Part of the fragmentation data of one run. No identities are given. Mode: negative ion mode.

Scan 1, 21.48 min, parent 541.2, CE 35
495.1:1 505.3:100

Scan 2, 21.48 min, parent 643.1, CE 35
299.3:23 305.1:30 319.1:15 323.2:41 337.1:29 385.1:37 399.1:47 400.0:13 403.1:12 433.2:32 530.6:10 531.2:56 545.2:100 563.2:82 587.4:10 600.2:21 624.3:14 625.2:85

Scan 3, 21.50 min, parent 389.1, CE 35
191.0:2 299.2:3 331.3:1 341.1:1 343.3:100 351.3:2 371.1:4

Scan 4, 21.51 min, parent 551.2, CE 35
369.3:3 505.2:100 533.4:3 541.5:3

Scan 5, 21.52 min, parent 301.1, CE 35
103.1:12 108.0:4 135.1:18 147.0:11 153.0:5 164.0:100 239.3:14 257.5:28 283.2:32

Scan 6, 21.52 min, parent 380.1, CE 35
343.2:11 344.2:100 362.1:2

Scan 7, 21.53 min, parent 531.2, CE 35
161.0:1 179.0:1 187.1:4 343.2:100 347.2:1 411.1:2 457.1:1 485.1:1 486.4:1 495.0:2 513.4:3

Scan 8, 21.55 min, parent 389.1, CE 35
191.0:1 261.3:1 298.9:2 343.2:100 345.4:3 359.3:2 371.1:2

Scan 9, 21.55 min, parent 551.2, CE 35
369.3:2 505.3:100 516.1:2 531.1:2 533.0:4

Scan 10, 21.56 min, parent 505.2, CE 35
161.1:42 173.1:3 178.9:27 221.0:34 262.9:28 280.6:3 323.4:12 325.2:100 341.2:7 343.4:8 362.2:2 397.2:3 407.2:6 459.1:4 461.4:2 469.1:4 485.2:4 486.9:6

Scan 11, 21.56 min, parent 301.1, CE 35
108.0:5 147.0:12 153.1:18 160.9:1 164.0:100 164.9:1 188.2:1 203.1:2 212.1:2 222.2:2 233.2:1 239.2:19 240.1:1 255.1:2 257.2:17 261.3:2 283.1:32 284.1:2

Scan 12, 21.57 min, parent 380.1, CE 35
343.2:16 344.2:100 362.1:1

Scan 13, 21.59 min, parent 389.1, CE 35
291.2:1 291.9:1 299.0:1 317.0:1 343.2:100 344.9:1 354.3:1

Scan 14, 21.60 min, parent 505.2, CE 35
161.1:81 163.2:8 179.0:91 221.1:100 262.7:17 280.7:35 322.1:17 323.1:15 325.3:93 341.0:14 343.1:21 389.5:10 445.3:10 449.2:11 459.1:26 459.9:13 469.1:8 487.1:21

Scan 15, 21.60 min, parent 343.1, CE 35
100.8:6 101.9:2 112.9:15 113.9:6 118.9:18 120.0:2 130.9:6 132.0:4 142.9:16 143.9:8 160.9:14 161.9:11 178.9:100 180.0:32 181.0:2 182.0:2 282.9:4 310.2:2

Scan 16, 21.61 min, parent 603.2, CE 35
567.7:100

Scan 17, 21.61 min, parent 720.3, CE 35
376.2:1 556.3:2 557.2:1 667.4:6 684.4:10 685.3:31 702.3:100 703.4:2

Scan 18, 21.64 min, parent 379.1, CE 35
343.2:100

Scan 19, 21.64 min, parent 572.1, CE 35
192.9:5 211.0:12 228.1:2 305.2:13 314.2:3 322.5:2 323.2:36 328.1:69 369.1:1 395.3:1 401.0:3 419.1:4 437.1:100 460.2:5 525.0:4 528.7:5 529.4:4 554.3:4

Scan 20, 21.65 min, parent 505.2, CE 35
160.9:47 179.0:59 221.1:75 228.2:5 263.0:23 280.8:18 322.3:7 323.0:6 325.2:100 341.0:7 343.2:6 375.2:7 415.1:5 458.9:19 462.3:5 469.2:11 472.3:5 486.4:10

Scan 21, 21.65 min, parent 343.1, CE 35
101.1:12 113.0:23 113.9:3 118.9:20 130.9:9 131.9:5 143.1:30 144.1:12 149.0:9 150.1:6 161.0:15 161.9:4 163.1:5 178.9:100 180.0:49 181.1:3 283.0:3 284.1:4

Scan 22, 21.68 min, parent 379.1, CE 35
343.1:100

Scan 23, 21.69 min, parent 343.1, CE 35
100.9:7 102.0:3 113.0:13 114.0:4 118.9:12 120.0:4 124.9:3 131.0:8 143.0:18 144.0:5 149.1:5 149.8:6 160.9:16 163.1:4 179.0:100 180.0:49 283.2:4 297.9:7

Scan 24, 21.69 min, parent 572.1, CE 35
211.0:15 305.1:11 323.1:18 325.3:2 328.1:50 347.0:2 411.4:1 437.2:100 456.4:2 460.3:1 510.5:2 526.2:2 527.4:2 529.2:7 535.4:2 536.5:4 541.3:1 554.6:5

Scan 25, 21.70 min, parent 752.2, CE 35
327.0:1 458.1:1 536.1:1 569.4:1 626.3:3 643.4:2 656.4:1 661.3:1 670.3:10 688.3:15 704.3:4 716.2:6 722.2:4 734.3:100

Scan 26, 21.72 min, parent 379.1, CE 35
343.2:100

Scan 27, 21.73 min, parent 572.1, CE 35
211.1:16 226.3:4 279.9:3 305.0:11 323.1:27 328.2:60 346.4:7 436.5:15 437.3:100 460.2:4 481.5:4 507.1:4 527.4:7 529.5:5 536.1:8 553.5:5 554.5:5 562.4:5

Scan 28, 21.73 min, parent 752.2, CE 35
440.3:1 455.5:1 457.5:1 458.3:4 501.2:3 569.4:2 670.3:13 687.8:1 688.5:15 704.4:3 716.3:5 722.2:4 734.3:100

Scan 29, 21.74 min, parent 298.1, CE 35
207.2:3 252.2:100 254.9:2 280.4:3 281.1:6

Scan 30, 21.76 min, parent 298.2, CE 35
252.1:100 254.2:1 279.4:2 280.1:2 281.2:6

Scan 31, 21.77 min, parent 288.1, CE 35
128.1:8 159.9:35 197.9:53 208.2:21 216.6:23 236.0:42 242.4:78 244.0:73 252.1:100 253.8:49 258.1:59 260.2:59 271.1:23

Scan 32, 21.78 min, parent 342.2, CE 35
180.3:14 213.0:19 222.2:39 224.9:100 226.3:47 227.1:18 244.0:38 254.0:26 268.2:27 274.0:17 296.0:50 297.4:33 298.0:22 300.0:27 312.4:21 323.6:28 324.2:80 325.2:28

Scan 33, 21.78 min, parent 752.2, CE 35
273.1:1 275.2:1 458.2:3 498.3:1 501.3:3 569.3:4 605.1:2 652.4:1 670.4:10 685.2:1 686.5:2 688.4:7 704.4:3 716.3:8 719.5:1 722.3:9 734.3:100

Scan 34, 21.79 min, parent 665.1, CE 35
322.3:32 360.1:45 384.2:28 397.1:13 402.2:12 408.1:12 422.1:45 440.2:9 456.3:18 530.0:20 553.1:10 554.1:78 567.2:55 585.3:40 620.4:12 622.1:31 646.3:30 647.2:100

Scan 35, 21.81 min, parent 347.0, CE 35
128.0:3 150.9:3 192.9:3 197.1:4 211.1:100 217.1:3 240.5:2 241.8:3 242.4:3 259.2:3 266.4:2 278.3:2 284.3:2 298.2:2 302.4:2 316.2:3 328.2:19 329.2:3

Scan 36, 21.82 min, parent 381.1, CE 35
343.1:100 344.2:7 345.2:10

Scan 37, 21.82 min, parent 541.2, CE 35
497.2:1 505.3:100 522.7:1

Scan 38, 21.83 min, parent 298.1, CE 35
211.3:1 230.2:2 252.1:100 265.2:1 280.0:1 280.9:3

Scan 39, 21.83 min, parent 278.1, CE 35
113.9:2 234.2:2 260.2:100

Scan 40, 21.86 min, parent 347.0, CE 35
128.0:2 150.9:5 193.1:3 197.0:2 210.9:100 211.9:1 217.0:7 242.2:5 259.2:4 263.1:1 278.2:5 298.1:3 301.2:2 302.3:2 311.2:3 316.2:4 328.3:20 329.0:5

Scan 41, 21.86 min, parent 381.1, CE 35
343.2:100 344.2:6 345.2:10

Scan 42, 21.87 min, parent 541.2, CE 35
495.2:1 505.2:100 522.5:1 523.1:1

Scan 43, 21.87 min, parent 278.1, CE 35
114.0:2 234.1:2 260.1:100

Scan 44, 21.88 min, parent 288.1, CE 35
119.0:25 198.0:27 200.1:17 204.1:14 209.3:14 215.4:8 216.1:9 230.1:19 240.3:5 241.9:12 244.1:48 250.2:8 252.0:10 254.2:100 256.0:21 258.0:54 259.9:30 269.9:70

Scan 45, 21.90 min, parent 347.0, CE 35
127.9:2 151.0:6 192.8:2 211.0:100 212.0:2 217.2:4 241.1:3 242.1:5 259.1:8 278.2:3 284.3:2 298.3:4 302.2:2 310.1:2 311.0:2 316.3:4 328.2:28 329.3:6

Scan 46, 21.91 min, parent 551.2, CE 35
369.4:11 505.2:100 533.8:10

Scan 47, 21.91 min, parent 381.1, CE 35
343.2:100 344.2:7 345.2:11

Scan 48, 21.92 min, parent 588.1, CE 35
193.1:4 211.1:4 243.2:2 305.0:5 323.2:25 344.2:100 345.0:2 362.3:6 436.5:4 437.2:59 438.4:2 459.2:2 476.2:3 500.3:2 541.8:3 543.6:3 545.1:20 569.4:5

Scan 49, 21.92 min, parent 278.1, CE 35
114.0:2 234.2:2 260.1:100

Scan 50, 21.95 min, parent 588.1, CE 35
175.9:4 211.1:6 216.1:3 244.1:2 284.5:3 323.1:21 344.1:100 345.2:2 357.8:2 362.3:2 394.2:10 419.1:7 437.1:26 476.4:2 497.6:4 544.3:4 545.3:26 570.4:2

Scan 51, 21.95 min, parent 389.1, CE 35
191.0:2 209.0:1 299.1:1 343.1:100 345.3:1 359.3:1 371.2:3

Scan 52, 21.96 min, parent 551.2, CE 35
207.2:1 214.0:1 369.2:4 385.1:1 489.5:4 504.1:2 505.2:100 505.9:3 532.4:2 533.3:3 534.5:1

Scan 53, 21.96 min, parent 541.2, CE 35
497.5:2 505.3:100

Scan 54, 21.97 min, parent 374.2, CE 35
338.1:2 355.1:3 356.2:100

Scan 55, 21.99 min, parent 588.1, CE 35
193.0:3 211.0:8 244.2:2 305.1:6 323.0:23 344.2:100 362.2:6 394.1:2 404.3:2 419.1:2 437.2:59 438.3:2 476.4:5 497.1:2 544.6:2 545.3:20 569.9:4 570.6:3

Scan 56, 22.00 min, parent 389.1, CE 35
190.9:2 253.0:1 277.3:1 299.1:4 343.2:100 345.3:3 370.4:2 371.1:4

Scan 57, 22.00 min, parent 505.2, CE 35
161.0:62 179.0:56 220.9:60 262.8:61 280.8:38 322.2:16 323.0:25 325.2:100 341.1:14 348.9:10 387.1:13 429.7:16 450.2:18 459.2:29 469.5:16 486.4:10 487.2:14 490.6:11

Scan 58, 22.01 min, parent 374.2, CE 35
338.2:1 339.2:1 356.2:100

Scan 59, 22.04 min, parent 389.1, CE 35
191.1:1 276.4:1 299.2:1 343.2:100 345.0:4 354.0:4 359.0:1 371.2:6

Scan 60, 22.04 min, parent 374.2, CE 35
356.2:100

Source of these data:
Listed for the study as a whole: food metagenome, blank sample
Acquired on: LTQ-FT (Thermo Fisher Scientific)
Sample: food: Pork hum; organism: food metagenome
Title: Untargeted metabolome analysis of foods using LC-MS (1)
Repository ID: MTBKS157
